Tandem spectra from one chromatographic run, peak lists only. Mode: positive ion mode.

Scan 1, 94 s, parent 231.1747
Peak m/z: 69.078 70.073 84.089 84.966 86.104 87.109 107.054 110.079 130.093 145.025 146.096 163.034 170.067 174.990
abundance: 20 36 9 8 100 7 7 7 7 7 8 7 7 8

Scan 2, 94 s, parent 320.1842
Peak m/z: 74.068 86.104 98.067 102.061 116.077 132.087 132.109 143.085 144.088 159.096 161.097 162.098 197.132 233.157
abundance: 15 13 16 11 100 10 21 13 14 46 45 9 13 10

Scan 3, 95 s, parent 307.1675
Peak m/z: 84.088 110.077 130.073 130.094 132.088 144.084 146.067 147.120 159.097 238.039 261.163 262.167 263.909 307.169
abundance: 14 11 11 15 23 10 32 8 31 10 67 8 66 100

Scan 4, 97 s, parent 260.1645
Peak m/z: 84.051 84.087 86.103 128.112 130.072 159.099 198.936 216.945 230.935 234.956 235.948 236.954 248.944 252.962
abundance: 12 18 15 9 14 13 20 20 9 100 12 19 9 27

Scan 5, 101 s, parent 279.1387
Peak m/z: 70.074 91.061 100.082 110.077 116.076 118.092 119.057 123.085 136.082 137.087 186.940 234.958 235.956 236.951
abundance: 9 17 13 5 22 10 17 24 100 6 5 7 12 7

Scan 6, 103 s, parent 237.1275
Peak m/z: 84.088 107.055 120.087 129.106 146.064 168.928 169.938 185.932 198.937 201.927 203.943 204.953 216.947 234.956
abundance: 8 15 43 8 6 9 8 7 19 9 7 8 22 100

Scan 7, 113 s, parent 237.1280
Peak m/z: 84.089 86.104 107.055 110.079 120.086 130.093 132.086 166.093 174.989 186.940 198.932 203.941 216.946 234.955
abundance: 5 5 8 6 30 10 5 10 6 5 11 13 18 100

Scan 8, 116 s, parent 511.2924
Peak m/z: 98.103 155.123 214.197 229.206 238.158 251.073 254.191 265.091 266.092 464.255 476.260 493.284 494.287 511.294
abundance: 8 19 10 9 7 19 6 31 7 7 9 100 37 16

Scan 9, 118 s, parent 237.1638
Peak m/z: 84.088 120.085 121.071 130.092 149.065 169.938 192.094 198.937 203.945 213.015 216.947 220.138 231.021 234.956
abundance: 7 13 12 7 7 10 7 12 7 8 18 10 11 100

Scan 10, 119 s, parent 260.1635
Peak m/z: 84.052 86.104 95.066 132.108 143.122 187.032 213.011 216.947 230.940 231.023 234.955 236.955 248.947 252.963
abundance: 14 51 15 39 18 16 26 30 14 61 100 16 14 28

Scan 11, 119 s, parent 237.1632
Peak m/z: 84.089 107.056 120.086 121.071 132.087 149.066 192.099 198.935 203.941 213.015 216.946 220.135 231.021 234.956
abundance: 10 15 14 21 8 15 8 9 8 7 17 7 19 100

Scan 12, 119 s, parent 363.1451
Peak m/z: 84.088 86.042 110.079 130.073 144.087 188.077 213.011 231.023 232.113 260.107 278.117 304.096 305.102 338.911
abundance: 6 10 8 7 10 7 6 17 8 27 44 100 10 11

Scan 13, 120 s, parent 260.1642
Peak m/z: 86.104 120.087 132.108 143.124 176.991 189.127 195.000 212.926 213.011 216.946 231.023 234.955 248.944 252.966
abundance: 48 11 60 36 12 19 12 11 40 13 71 100 20 31

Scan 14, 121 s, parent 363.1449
Peak m/z: 86.042 110.078 121.037 150.061 213.015 231.024 260.106 261.107 276.102 278.117 304.097 305.099 337.208 338.915
abundance: 10 8 5 7 8 14 25 6 4 41 100 13 7 8

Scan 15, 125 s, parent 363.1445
Peak m/z: 86.042 113.078 150.059 231.023 232.112 260.106 276.106 278.116 279.122 304.096 305.098 310.914 337.213 338.911
abundance: 10 10 6 5 6 26 4 38 5 100 12 4 5 5

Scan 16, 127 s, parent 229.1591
Peak m/z: 69.079 70.073 72.090 84.088 86.103 87.108 110.077 116.077 117.077 130.103 174.993 175.123 191.946 209.958
abundance: 12 41 4 6 58 5 6 100 8 5 7 5 4 4

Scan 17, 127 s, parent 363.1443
Peak m/z: 86.042 110.079 113.078 150.062 167.112 176.075 205.101 232.112 233.096 260.107 278.117 279.118 304.096 305.101
abundance: 7 3 6 5 3 5 4 4 3 25 42 6 100 15

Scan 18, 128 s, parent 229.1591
Peak m/z: 69.077 70.073 72.090 86.104 87.109 98.982 110.074 116.077 134.937 158.087 173.018 175.123 184.975 185.974
abundance: 7 41 4 77 4 4 4 100 3 3 5 6 4 5

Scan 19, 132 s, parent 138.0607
Peak m/z: 78.042 79.049 80.057 93.063 96.051 97.055 106.035 108.051 109.056 110.067 111.038 124.046 136.044 138.061
abundance: 34 30 4 2 27 1 3 9 3 2 2 12 2 100

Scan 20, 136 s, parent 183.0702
Peak m/z: 91.061 97.977 109.071 113.970 119.056 123.050 124.055 131.980 136.957 137.065 138.070 156.980 174.988 176.987
abundance: 22 16 9 19 16 100 7 11 6 56 10 6 23 7

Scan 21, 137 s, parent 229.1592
Peak m/z: 69.077 70.073 84.088 86.103 87.106 110.077 116.077 117.080 175.990
abundance: 4 42 5 72 3 3 100 4 2

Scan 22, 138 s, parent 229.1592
Peak m/z: 69.079 70.073 86.103 87.107 110.076 116.077 117.080
abundance: 6 30 62 3 4 100 4

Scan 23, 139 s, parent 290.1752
Peak m/z: 72.088 74.068 84.051 84.088 86.104 130.093 131.090 132.107 143.123 159.081 189.128 209.040 223.048 241.051
abundance: 19 26 18 21 42 15 29 81 100 16 39 13 14 14

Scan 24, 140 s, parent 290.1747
Peak m/z: 72.089 74.068 84.053 84.088 86.103 113.078 131.088 132.108 137.066 143.124 159.084 162.063 189.129 223.050
abundance: 14 39 12 18 55 23 25 92 22 100 25 15 27 20

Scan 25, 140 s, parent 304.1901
Peak m/z: 74.068 84.089 86.105 100.082 101.080 102.098 132.107 145.103 146.086 221.017 233.156 239.028 257.039 263.907
abundance: 21 16 36 100 14 27 28 81 17 15 15 37 38 21

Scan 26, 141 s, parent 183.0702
Peak m/z: 69.005 81.077 91.062 97.975 109.072 113.970 118.949 119.056 123.050 124.054 137.065 138.971 174.991 176.984
abundance: 4 7 17 18 17 13 5 19 100 6 83 4 14 11

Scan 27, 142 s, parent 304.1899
Peak m/z: 74.067 84.088 86.103 100.082 101.080 102.098 110.076 129.110 132.108 145.103 146.089 239.029 257.038 263.909
abundance: 26 20 34 100 19 24 19 17 48 76 20 26 24 20

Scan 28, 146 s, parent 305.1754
Peak m/z: 86.105 100.082 110.077 125.066 130.092 137.113 145.102 146.087 220.186 221.169 239.028 262.198 264.211 266.190
abundance: 13 38 26 17 13 100 18 16 15 47 15 14 65 25

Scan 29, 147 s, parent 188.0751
Peak m/z: 86.104 91.060 107.054 115.061 118.070 140.056 142.071 143.077 144.073 145.081 146.065 158.102 170.102 172.105
abundance: 17 34 17 43 100 14 32 56 65 41 22 16 38 14

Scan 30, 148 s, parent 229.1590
Peak m/z: 70.073 72.088 84.088 86.103 87.107 116.077 117.080 149.065
abundance: 33 9 3 45 2 100 5 3

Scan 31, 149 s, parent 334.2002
Peak m/z: 74.068 86.104 102.062 107.056 110.076 112.083 130.092 132.107 136.081 173.097 175.113 187.150 233.152 291.014
abundance: 19 25 17 22 17 15 100 22 26 22 36 13 13 23

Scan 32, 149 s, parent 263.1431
Peak m/z: 70.073 84.089 107.055 110.077 120.087 133.030 136.083 137.066 142.070 170.066 188.075 197.044 234.957 259.044
abundance: 29 12 24 13 25 13 10 100 13 64 17 30 14 11

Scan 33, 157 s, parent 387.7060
Peak m/z: 70.072 86.104 102.061 110.076 120.086 130.093 132.108 141.072 147.119 159.082 173.097 187.075 230.142 244.170
abundance: 36 51 35 35 23 43 33 23 36 32 30 38 41 100

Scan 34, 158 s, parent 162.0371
Peak m/z: 89.046 91.061 105.051 106.072 107.055 116.056 117.062 128.030 133.059 134.066 144.051 145.054 146.065 148.045
abundance: 38 4 6 6 13 100 13 4 9 41 73 8 4 4

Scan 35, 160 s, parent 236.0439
Peak m/z: 116.056 133.058 134.066 144.051 161.053 162.060 163.064 178.054 190.055 192.038 202.024 210.048 220.031 228.057
abundance: 16 7 11 19 10 100 7 8 5 6 6 13 12 8

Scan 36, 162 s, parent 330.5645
Peak m/z: 162.060 163.064 190.055 202.023 210.048 220.033 228.058 238.043 246.011 254.038 256.053 264.022 282.032 300.043
abundance: 100 10 5 7 8 9 6 15 5 8 15 14 39 7

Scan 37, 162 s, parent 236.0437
Peak m/z: 107.056 116.057 134.066 144.049 148.045 161.053 162.060 163.063 178.056 192.038 202.022 210.049 220.031 228.059
abundance: 7 8 14 19 4 7 100 11 5 7 7 12 7 10

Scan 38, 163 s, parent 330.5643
Peak m/z: 162.060 163.063 190.055 202.022 210.048 220.033 228.058 238.043 246.012 254.038 256.053 264.022 282.033 300.042
abundance: 100 9 5 6 9 8 6 14 5 7 14 14 37 7

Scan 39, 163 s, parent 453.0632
Peak m/z: 162.061 202.022 208.066 220.032 230.047 238.043 246.014 256.053 264.022 273.027 282.032 283.037 300.041 453.064
abundance: 27 6 8 6 5 9 12 17 36 7 100 13 18 10

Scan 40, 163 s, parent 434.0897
Peak m/z: 162.060 163.064 190.055 208.065 230.047 231.050 236.043 238.043 246.011 256.053 264.022 282.032 283.036 300.042
abundance: 66 8 11 14 100 5 2 3 5 5 13 40 4 6

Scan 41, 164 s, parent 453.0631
Peak m/z: 86.104 110.077 162.061 220.031 238.042 245.190 246.012 256.054 264.023 273.028 282.033 283.036 300.042 453.064
abundance: 17 11 34 9 13 17 13 21 37 7 100 12 17 10

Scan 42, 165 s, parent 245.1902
Peak m/z: 86.103 116.056 134.066 144.050 162.060 163.063 192.038 202.023 208.032 210.048 220.033 228.059 236.026 238.043
abundance: 24 8 7 16 100 6 9 8 6 18 14 14 7 20

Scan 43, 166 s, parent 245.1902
Peak m/z: 86.104 116.056 134.066 144.050 162.061 163.065 192.038 202.023 208.033 210.049 220.033 228.059 236.027 238.043
abundance: 72 7 8 12 100 6 9 8 7 20 17 15 7 30

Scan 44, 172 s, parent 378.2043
Peak m/z: 70.074 72.089 86.104 110.077 120.087 136.082 159.097 171.154 188.074 216.092 234.128 246.103 279.137 286.097
abundance: 48 27 39 29 55 51 24 34 24 100 69 39 73 43

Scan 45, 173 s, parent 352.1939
Peak m/z: 84.088 86.103 110.077 129.108 130.091 136.082 143.123 147.116 162.060 165.061 182.087 193.102 201.128 239.110
abundance: 27 100 29 42 19 85 35 11 24 44 45 14 18 21

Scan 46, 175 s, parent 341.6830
Peak m/z: 84.089 86.104 110.077 116.077 127.092 129.107 130.091 136.081 141.107 156.081 162.061 169.103 186.128 201.129
abundance: 19 45 100 23 19 20 21 28 17 19 31 19 27 23

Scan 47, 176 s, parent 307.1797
Peak m/z: 70.073 84.089 86.103 110.077 112.093 120.087 128.076 130.093 137.065 170.101 175.124 203.037 221.049 307.180
abundance: 100 11 11 22 63 11 13 9 32 21 9 14 18 14

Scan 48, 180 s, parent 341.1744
Peak m/z: 84.090 86.104 108.050 110.078 120.088 122.067 126.062 136.081 138.060 146.066 162.061 166.056 297.150 341.172
abundance: 24 39 69 58 33 24 47 37 27 20 100 83 68 45

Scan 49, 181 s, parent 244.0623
Peak m/z: 70.074 84.088 86.104 103.060 105.074 107.054 110.077 120.088 130.094 146.067 162.059 172.045 202.024 238.042
abundance: 14 28 100 10 13 10 19 18 16 19 11 15 9 21

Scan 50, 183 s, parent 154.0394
Peak m/z: 77.048 102.054 104.055 116.055 117.062 128.055 129.063 130.070 132.049 133.056 143.032 144.047 145.055 146.065
abundance: 4 14 9 7 5 71 100 20 35 7 5 6 8 47

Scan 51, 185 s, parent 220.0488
Peak m/z: 107.057 117.063 118.072 128.055 130.071 132.050 146.065 147.068 162.060 184.011 186.029 192.038 202.022 204.037
abundance: 16 6 7 29 8 10 100 12 10 11 6 5 32 6

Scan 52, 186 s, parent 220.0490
Peak m/z: 107.055 110.078 117.064 120.087 128.056 129.059 132.049 146.065 147.069 162.061 184.013 186.027 202.023 204.036
abundance: 11 7 7 7 38 7 10 100 6 11 15 10 31 5

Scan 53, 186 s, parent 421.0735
Peak m/z: 110.077 136.082 146.065 220.032 230.017 230.047 238.044 240.057 248.027 266.037 267.041 276.199 284.049 339.231
abundance: 9 19 13 12 11 12 16 18 41 100 12 13 16 13

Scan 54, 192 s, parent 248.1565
Peak m/z: 84.088 91.061 107.056 112.119 113.078 119.055 120.063 131.055 155.124 179.090 182.077 210.072 225.096 226.098
abundance: 13 10 12 23 12 8 9 11 63 7 7 16 100 14

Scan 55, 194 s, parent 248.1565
Peak m/z: 84.088 91.061 103.060 107.056 112.118 113.077 119.055 120.063 131.055 155.124 182.077 210.072 225.096 226.098
abundance: 15 9 8 12 25 13 8 9 12 62 8 16 100 14

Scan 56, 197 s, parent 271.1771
Peak m/z: 84.088 107.056 112.119 113.077 121.071 135.050 148.057 150.073 155.123 163.081 165.097 191.075 206.122 241.044
abundance: 16 100 42 13 13 17 9 57 52 23 23 42 12 12

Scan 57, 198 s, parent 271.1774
Peak m/z: 84.088 107.056 112.118 113.077 121.071 135.050 148.057 150.073 151.079 155.124 163.081 165.097 191.076 206.122
abundance: 20 100 36 10 9 16 7 50 10 52 19 23 37 9

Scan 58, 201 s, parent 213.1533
Peak m/z: 79.062 81.078 83.056 91.061 93.077 97.072 105.051 105.076 107.092 133.107 135.123 136.126 149.138 177.132
abundance: 15 5 4 7 32 4 6 6 18 16 100 5 8 4

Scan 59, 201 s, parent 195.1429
Peak m/z: 79.062 81.078 83.056 91.062 93.077 105.051 105.076 107.092 128.056 129.056 133.107 135.122 146.065 147.068
abundance: 24 10 8 16 21 12 9 15 5 12 17 100 6 21

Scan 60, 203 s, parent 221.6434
Peak m/z: 72.089 100.082 105.050 107.056 108.059 116.055 121.071 134.066 144.050 148.044 149.066 162.061 163.063 206.122
abundance: 3 2 3 100 8 4 5 6 7 2 2 38 3 19

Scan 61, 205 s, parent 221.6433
Peak m/z: 72.089 105.051 107.056 108.059 121.070 134.066 144.051 148.045 162.061 163.064 165.032 206.122
abundance: 3 4 100 7 5 3 4 2 25 2 3 17

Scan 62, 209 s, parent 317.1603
Peak m/z: 84.087 86.104 107.055 110.077 120.086 132.086 144.088 146.066 156.107 157.139 159.097 245.141 246.142 317.161
abundance: 5 15 6 13 22 6 5 5 5 7 9 100 13 82

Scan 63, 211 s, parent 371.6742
Peak m/z: 70.074 84.089 86.104 110.077 116.076 120.087 132.108 136.080 147.118 159.098 197.133 217.140 245.131 339.124
abundance: 30 14 55 50 21 100 18 24 15 20 15 46 21 16

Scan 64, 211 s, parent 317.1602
Peak m/z: 84.089 86.103 91.063 107.055 110.078 120.087 130.070 130.093 144.084 157.140 158.123 159.097 245.141 317.161
abundance: 11 29 8 11 24 31 13 11 9 18 19 23 83 100

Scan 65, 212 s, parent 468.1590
Peak m/z: 86.104 107.055 120.087 137.066 147.049 177.059 206.122 236.132 250.148 277.195 307.206 324.232 455.255 468.159
abundance: 6 9 11 14 5 6 86 42 16 7 10 9 37 100

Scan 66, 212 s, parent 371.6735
Peak m/z: 70.073 84.088 86.103 103.060 110.078 116.077 120.087 132.086 136.081 137.065 159.097 197.130 217.139 250.077
abundance: 14 20 46 15 39 32 100 16 29 14 28 15 14 14

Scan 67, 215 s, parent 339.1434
Peak m/z: 86.104 116.077 120.087 121.090 154.023 172.035 190.045 208.055 228.106 245.110 251.108 254.115 260.114 319.100
abundance: 29 34 100 26 15 18 30 34 34 37 26 61 17 19

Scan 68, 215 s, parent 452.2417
Peak m/z: 86.104 100.083 120.087 136.081 146.087 147.089 156.073 166.093 180.107 213.164 229.159 239.179 241.159 259.170
abundance: 15 36 11 5 100 9 8 6 6 8 6 6 7 20

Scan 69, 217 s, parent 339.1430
Peak m/z: 70.074 86.102 116.077 120.087 143.124 172.033 190.043 205.092 208.054 228.106 245.111 253.107 254.115 319.100
abundance: 33 61 63 100 37 56 45 41 65 49 68 35 71 41

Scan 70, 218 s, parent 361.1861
Peak m/z: 86.103 110.078 116.076 120.087 130.092 136.083 137.066 196.069 199.186 201.130 231.123 289.166 290.170 361.187
abundance: 10 7 2 10 3 5 5 2 2 2 3 100 13 72

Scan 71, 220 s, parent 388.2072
Peak m/z: 70.073 86.104 110.078 116.076 120.087 167.099 182.056 194.053 199.076 282.160 327.172 372.191 373.191 386.189
abundance: 31 23 17 56 100 14 16 21 25 28 14 98 26 14

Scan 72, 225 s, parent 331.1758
Peak m/z: 110.075 120.087 259.157 260.159 329.146 331.177
abundance: 3 3 100 7 2 92

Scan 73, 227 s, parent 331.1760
Peak m/z: 110.078 120.087 241.200 251.185 259.156 260.159 261.161 331.177
abundance: 3 3 3 2 100 10 2 98

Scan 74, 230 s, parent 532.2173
Peak m/z: 86.104 116.077 120.087 130.092 132.072 159.097 225.165 243.174 245.154 253.160 263.143 271.171 273.149 532.218
abundance: 5 11 13 15 7 4 11 10 13 5 14 5 5 100

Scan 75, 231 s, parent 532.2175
Peak m/z: 86.103 110.078 116.077 120.088 130.092 132.071 225.165 243.174 245.154 253.160 257.144 263.143 273.149 532.218
abundance: 5 5 9 11 10 5 7 8 10 5 3 12 4 100

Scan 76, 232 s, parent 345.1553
Peak m/z: 72.088 86.102 107.055 116.076 120.087 130.072 273.135 274.139 281.098 287.149 299.108 309.092 327.104 345.155
abundance: 8 7 10 9 17 7 100 10 11 17 14 12 17 77

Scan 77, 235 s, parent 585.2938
Peak m/z: 116.077 120.087 122.067 126.061 138.061 166.055 167.059 181.102 251.143 263.143 295.168 296.173 541.267 585.293
abundance: 5 9 8 4 10 100 9 4 5 4 23 4 8 40

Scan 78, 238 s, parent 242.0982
Peak m/z: 94.048 122.042 137.065 138.069 150.072 160.997 179.006 187.080 197.017 205.090 211.031 211.081 215.027 229.091
abundance: 7 18 100 8 7 16 30 6 43 5 7 7 34 12

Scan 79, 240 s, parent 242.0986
Peak m/z: 107.055 122.043 137.065 138.070 160.996 174.050 179.007 197.017 205.090 215.028 216.031 228.034 229.090 242.098
abundance: 6 16 100 7 17 6 33 42 7 27 8 8 12 5

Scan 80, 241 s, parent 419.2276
Peak m/z: 86.103 110.078 120.087 130.071 159.097 167.076 347.208 348.212 419.228
abundance: 3 3 4 2 4 2 100 17 86

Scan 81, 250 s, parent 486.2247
Peak m/z: 86.103 116.076 120.087 138.097 156.082 168.071 182.087 229.159 233.170 261.164 263.144 345.148 349.144 484.303
abundance: 28 27 52 24 15 30 20 18 100 45 22 49 34 47

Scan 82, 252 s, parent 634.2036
Peak m/z: 518.226 522.250 534.220 535.224 536.237 537.240 538.238 552.231 554.247 555.250
abundance: 4 3 16 5 100 33 8 3 10 4

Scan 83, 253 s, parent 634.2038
Peak m/z: 500.217 518.229 522.250 534.221 535.225 536.237 537.240 538.237 554.248 555.252
abundance: 2 3 3 12 3 100 32 10 9 3

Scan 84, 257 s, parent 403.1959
Peak m/z: 109.109 120.088 130.074 145.108 147.122 226.094 273.171 331.176 332.181 333.184 345.192 357.156 387.221 403.198
abundance: 4 4 2 2 2 3 9 100 15 2 10 2 2 90

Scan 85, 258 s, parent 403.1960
Peak m/z: 93.079 120.085 121.106 187.126 213.167 273.174 331.177 332.178 345.192 346.195 348.291 401.259 401.294 403.197
abundance: 3 4 4 4 5 7 100 15 14 4 5 4 4 79

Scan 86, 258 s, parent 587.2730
Peak m/z: 116.077 120.087 137.066 183.082 214.076 229.087 229.160 263.144 295.166 297.148 298.151 325.142 343.169 344.177
abundance: 18 30 7 9 7 15 7 17 6 100 15 20 8 7

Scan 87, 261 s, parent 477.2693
Peak m/z: 86.104 120.087 126.028 247.091 273.105 333.177 351.189 352.191 369.198 405.249 406.251 451.170 462.266 477.270
abundance: 2 4 4 4 3 3 13 4 7 79 17 4 3 100

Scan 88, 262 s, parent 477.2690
Peak m/z: 116.076 120.086 126.027 187.151 247.091 333.172 351.187 369.198 405.248 406.253 419.266 451.167 462.271 477.269
abundance: 3 3 3 3 3 3 7 6 77 21 3 3 3 100

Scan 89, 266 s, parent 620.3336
Peak m/z: 148.010 206.122 277.195 373.180 395.259 454.272 455.271 466.236 472.282 473.286 484.251 502.261 520.270 620.335
abundance: 34 100 86 35 29 76 28 32 67 24 37 40 45 24

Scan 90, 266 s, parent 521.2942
Peak m/z: 120.086 148.008 229.160 235.174 329.059 343.171 378.152 396.278 449.274 450.275 451.282 518.219 519.293 521.295
abundance: 4 2 2 2 2 2 2 4 50 13 2 2 4 100

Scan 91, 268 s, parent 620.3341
Peak m/z: 148.009 206.122 250.111 277.195 373.178 395.259 454.272 466.236 467.241 472.282 484.250 502.262 520.271 591.320
abundance: 69 56 43 45 62 51 39 100 59 39 68 66 82 39

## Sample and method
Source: Mus musculus
MS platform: impact
Study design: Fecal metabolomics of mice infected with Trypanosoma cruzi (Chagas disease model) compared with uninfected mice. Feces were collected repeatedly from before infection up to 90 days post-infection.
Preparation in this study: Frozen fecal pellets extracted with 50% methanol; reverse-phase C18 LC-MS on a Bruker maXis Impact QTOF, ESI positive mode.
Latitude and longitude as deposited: 32.84 N, 117.26 W
Treatment: Trypanosoma cruzi infection (CL+Luc)
Method: LC-MS C18 positive ESI, maXis Impact
Infection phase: post
Material: feces
Health: Chagas disease (infected)
Extract: 50% methanol
Time: day 64 post-infection
